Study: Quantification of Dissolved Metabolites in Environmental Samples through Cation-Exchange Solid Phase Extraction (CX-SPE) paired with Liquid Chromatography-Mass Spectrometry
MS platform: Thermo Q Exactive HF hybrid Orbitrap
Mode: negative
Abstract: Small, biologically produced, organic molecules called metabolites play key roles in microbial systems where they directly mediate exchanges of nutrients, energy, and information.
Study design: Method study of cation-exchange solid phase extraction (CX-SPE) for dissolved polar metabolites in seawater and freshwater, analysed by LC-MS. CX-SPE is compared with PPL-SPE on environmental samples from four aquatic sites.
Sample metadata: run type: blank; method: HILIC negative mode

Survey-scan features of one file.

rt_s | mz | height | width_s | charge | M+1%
867 | 255.100 | 5.5e4 | 96 | - | -
867 | 162.030 | 5.5e4 | 16 | - | -
867 | 212.133 | 5.4e4 | 14 | - | -
867 | 126.030 | 5.3e4 | 13 | - | -
867 | 147.056 | 5.2e4 | 22 | - | -
867 | 143.035 | 5.0e4 | 7 | - | -
867 | 176.057 | 5.0e4 | 13 | - | -
867 | 223.074 | 4.8e4 | 13 | - | -
867 | 232.084 | 4.7e4 | 75 | - | -
867 | 123.067 | 4.7e4 | 12 | - | -
867 | 168.077 | 4.5e4 | 16 | - | -
867 | 149.035 | 4.5e4 | 17 | - | -
867 | 168.041 | 4.1e4 | 9 | - | -
868 | 182.047 | 4.3e4 | 6 | - | -
868 | 93.045 | 3.5e4 | 38 | - | -
868 | 125.071 | 3.5e4 | 55 | - | -
869 | 110.939 | 7.7e4 | 44 | - | -
870 | 204.497 | 9.4e4 | 17 | - | -
870 | 313.931 | 3.5e4 | 6 | - | -
871 | 436.835 | 3.6e4 | 19 | - | -
873 | 89.013 | 1.5e5 | 5 | - | -
873 | 156.056 | 9.4e4 | 5 | - | -
873 | 256.927 | 5.2e4 | 14 | - | -
873 | 170.046 | 3.8e4 | 20 | - | -
874 | 155.036 | 5.6e4 | 16 | - | -
874 | 61.004 | 5.4e4 | 17 | - | -
874 | 169.051 | 5.4e4 | 16 | - | -
874 | 108.032 | 3.8e4 | 31 | - | -
874 | 322.899 | 3.7e4 | 8 | - | -
874 | 107.986 | 3.6e4 | 18 | - | -
875 | 216.934 | 5.9e4 | 14 | - | -
876 | 209.976 | 4.7e4 | 22 | - | -
877 | 150.962 | 5.7e4 | 17 | - | -
878 | 210.972 | 2.1e5 | 22 | - | -
878 | 61.017 | 8.0e4 | 7 | - | -
878 | 287.954 | 6.1e4 | 21 | - | -
878 | 149.054 | 5.2e4 | 34 | - | -
878 | 227.105 | 4.6e4 | 27 | - | -
878 | 366.928 | 4.0e4 | 13 | - | -
878 | 131.061 | 3.8e4 | 10 | - | -
878 | 252.902 | 3.6e4 | 16 | - | -
878 | 244.084 | 3.5e4 | 19 | - | -
878 | 280.873 | 3.4e4 | 9 | - | -
879 | 240.881 | 4.1e4 | 45 | - | -
880 | 110.969 | 6.4e4 | 15 | - | -
881 | 61.027 | 7.4e4 | 11 | - | -
881 | 370.864 | 5.2e4 | 21 | - | -
881 | 90.991 | 4.4e4 | 16 | - | -
882 | 264.899 | 1.4e5 | 17 | - | -
882 | 330.871 | 7.1e4 | 18 | - | -
882 | 123.030 | 3.9e4 | 14 | - | -
882 | 61.005 | 3.9e4 | 14 | - | -
883 | 406.831 | 4.1e4 | 6 | - | -
884 | 262.954 | 1.2e5 | 13 | - | -
884 | 215.094 | 5.0e4 | 19 | - | -
884 | 61.005 | 3.6e4 | 5 | - | -
885 | 181.328 | 4.3e4 | 19 | - | -
885 | 348.916 | 4.0e4 | 20 | - | -
885 | 185.046 | 4.0e4 | 9 | - | -
886 | 544.737 | 3.5e4 | 8 | - | -
887 | 61.027 | 8.9e4 | 7 | - | -
888 | 269.943 | 4.7e4 | 22 | - | -
889 | 270.939 | 1.5e5 | 14 | - | -
889 | 134.915 | 8.4e4 | 12 | - | -
889 | 61.998 | 7.8e4 | 102 | - | -
889 | 210.991 | 4.7e4 | 9 | - | -
890 | 336.859 | 2.6e5 | 16 | - | -
890 | 358.841 | 1.4e5 | 18 | - | -
890 | 456.808 | 1.4e5 | 16 | - | -
890 | 218.905 | 1.1e5 | 13 | - | -
890 | 478.791 | 1.1e5 | 14 | - | -
890 | 308.048 | 1.1e5 | 17 | - | -
890 | 89.990 | 9.0e4 | 21 | - | -
890 | 96.941 | 7.3e4 | 14 | - | -
890 | 212.019 | 6.8e4 | 14 | - | -
890 | 330.893 | 6.1e4 | 13 | - | -
890 | 180.942 | 5.1e4 | 17 | - | -
890 | 139.969 | 4.9e4 | 8 | - | -
890 | 140.071 | 4.7e4 | 25 | - | -
891 | 214.080 | 2.6e5 | 267 | - | -
891 | 196.923 | 2.2e5 | 10 | - | -
891 | 174.937 | 2.1e5 | 8 | - | -
891 | 140.966 | 1.4e5 | 11 | - | -
891 | 492.880 | 1.2e5 | 10 | - | -
891 | 61.017 | 1.1e5 | 7 | - | -
891 | 409.001 | 8.9e4 | 9 | - | -
891 | 576.758 | 8.2e4 | 12 | - | -
891 | 314.877 | 7.6e4 | 12 | - | -
891 | 243.088 | 6.8e4 | 17 | - | -
891 | 212.131 | 6.7e4 | 35 | - | -
891 | 218.944 | 6.0e4 | 16 | - | -
891 | 227.225 | 5.9e4 | 14 | - | -
891 | 195.927 | 5.7e4 | 10 | - | -
891 | 338.855 | 4.0e4 | 11 | - | -
891 | 296.922 | 3.8e4 | 8 | - | -
891 | 172.051 | 3.6e4 | 5 | - | -
892 | 238.891 | 2.5e5 | 24 | - | -
892 | 95.951 | 1.1e5 | 21 | - | -
892 | 114.935 | 9.5e4 | 33 | - | -
892 | 120.937 | 8.9e4 | 22 | - | -
892 | 528.951 | 6.0e4 | 8 | - | -
892 | 196.931 | 4.7e4 | 9 | - | -
892 | 152.917 | 4.7e4 | 19 | - | -
892 | 374.900 | 4.1e4 | 7 | - | -
892 | 180.981 | 3.9e4 | 19 | - | -
892 | 768.850 | 3.8e4 | 5 | - | -
892 | 452.877 | 3.6e4 | 8 | - | -
892 | 96.044 | 3.5e4 | 24 | - | -
893 | 123.901 | 1.4e5 | 28 | - | -
893 | 254.911 | 9.3e4 | 13 | - | -
893 | 253.915 | 8.1e4 | 12 | - | -
893 | 348.903 | 7.7e4 | 14 | - | -
893 | 63.999 | 7.1e4 | 28 | - | -
893 | 648.900 | 5.1e4 | 12 | - | -
893 | 272.922 | 4.2e4 | 11 | - | -
893 | 356.889 | 4.0e4 | 7 | - | -
894 | 203.056 | 1.0e5 | 18 | - | -
894 | 61.036 | 6.2e4 | 77 | - | -
894 | 232.883 | 5.8e4 | 15 | - | -
894 | 598.740 | 4.0e4 | 12 | - | -
895 | 61.004 | 6.3e4 | 6 | - | -
895 | 97.206 | 4.9e4 | 7 | - | -
895 | 61.115 | 2.1e5 | 10 | - | -
895 | 380.823 | 9.8e4 | 21 | - | -
895 | 230.997 | 8.6e4 | 16 | - | -
895 | 500.772 | 7.0e4 | 16 | - | -
895 | 96.713 | 3.9e4 | 9 | - | -
896 | 141.000 | 1.4e5 | 50 | - | -
896 | 199.062 | 6.2e4 | 12 | - | -
896 | 93.020 | 5.0e4 | 15 | - | -
896 | 79.029 | 4.9e4 | 12 | - | -
896 | 182.047 | 4.5e4 | 16 | - | -
896 | 215.068 | 3.4e4 | 10 | - | -
897 | 114.994 | 4.9e4 | 17 | - | -
898 | 191.019 | 1.6e5 | 20 | - | -
898 | 61.027 | 8.0e4 | 20 | - | -
898 | 61.998 | 6.5e4 | 26 | - | -
898 | 184.991 | 6.0e4 | 18 | - | -
898 | 201.089 | 3.4e4 | 11 | - | -
899 | 260.874 | 2.2e5 | 28 | - | -
899 | 216.981 | 2.1e5 | 13 | - | -
899 | 113.035 | 1.2e5 | 10 | - | -
899 | 94.004 | 9.5e4 | 13 | - | -
899 | 135.030 | 8.4e4 | 14 | - | -
899 | 117.020 | 6.7e4 | 7 | - | -
899 | 159.030 | 6.2e4 | 10 | - | -
899 | 170.046 | 4.7e4 | 11 | - | -
899 | 141.030 | 4.3e4 | 38 | - | -
899 | 123.067 | 3.7e4 | 35 | - | -
900 | 264.899 | 1.6e5 | 69 | - | -
900 | 402.805 | 6.3e4 | 10 | - | -
900 | 522.754 | 4.0e4 | 21 | - | -
901 | 61.017 | 1.4e5 | 10 | - | -
901 | 300.866 | 1.0e5 | 31 | - | -
901 | 76.987 | 7.6e4 | 10 | - | -
901 | 199.073 | 4.6e4 | 10 | - | -
901 | 117.091 | 4.1e4 | 28 | - | -
902 | 366.838 | 6.0e4 | 27 | - | -
902 | 61.005 | 5.1e4 | 32 | - | -
904 | 339.905 | 4.2e4 | 81 | - | -
905 | 173.957 | 1.4e5 | 80 | - | -
905 | 208.934 | 1.2e5 | 59 | - | -
905 | 210.932 | 7.6e4 | 35 | - | -
905 | 370.864 | 6.9e4 | 45 | - | -
905 | 227.221 | 5.8e4 | 29 | - | -
905 | 286.912 | 5.3e4 | 40 | - | -
905 | 61.010 | 4.2e4 | 13 | - | -
905 | 313.931 | 3.8e4 | 17 | - | -
906 | 235.954 | 8.1e4 | 23 | - | -
906 | 134.864 | 4.7e4 | 32 | - | -
907 | 115.075 | 1.2e5 | 41 | - | -
907 | 96.984 | 1.1e5 | 171 | - | -
907 | 174.908 | 3.9e4 | 37 | - | -
907 | 242.105 | 3.8e4 | 14 | - | -
908 | 224.906 | 2.5e5 | 89 | - | -
908 | 124.001 | 3.6e4 | 89 | - | -
910 | 232.084 | 4.4e4 | 27 | - | -
910 | 229.084 | 4.1e4 | 35 | - | -
911 | 107.037 | 7.0e4 | 10 | - | -
911 | 172.051 | 4.6e4 | 35 | - | -
911 | 158.055 | 3.9e4 | 29 | - | -
912 | 212.133 | 5.9e4 | 25 | - | -
916 | 436.835 | 5.0e4 | 58 | - | -
916 | 406.831 | 3.8e4 | 28 | - | -
916 | 159.011 | 3.5e4 | 5 | - | -
917 | 112.014 | 3.7e4 | 4 | - | -
917 | 151.070 | 3.6e4 | 17 | - | -
918 | 232.925 | 1.3e5 | 73 | - | -
918 | 174.954 | 9.7e4 | 62 | - | -
919 | 123.030 | 4.1e4 | 11 | - | -
919 | 168.077 | 3.5e4 | 12 | - | -
920 | 143.107 | 1.0e5 | 57 | - | -
922 | 146.965 | 4.7e4 | 46 | - | -
923 | 114.935 | 8.6e4 | 17 | - | -
923 | 222.915 | 4.1e4 | 21 | - | -
923 | 178.933 | 3.8e4 | 12 | - | -
925 | 123.901 | 1.1e5 | 12 | - | -
926 | 61.010 | 4.4e4 | 17 | - | -
927 | 61.017 | 9.3e4 | 28 | - | -
927 | 61.004 | 3.8e4 | 10 | - | -
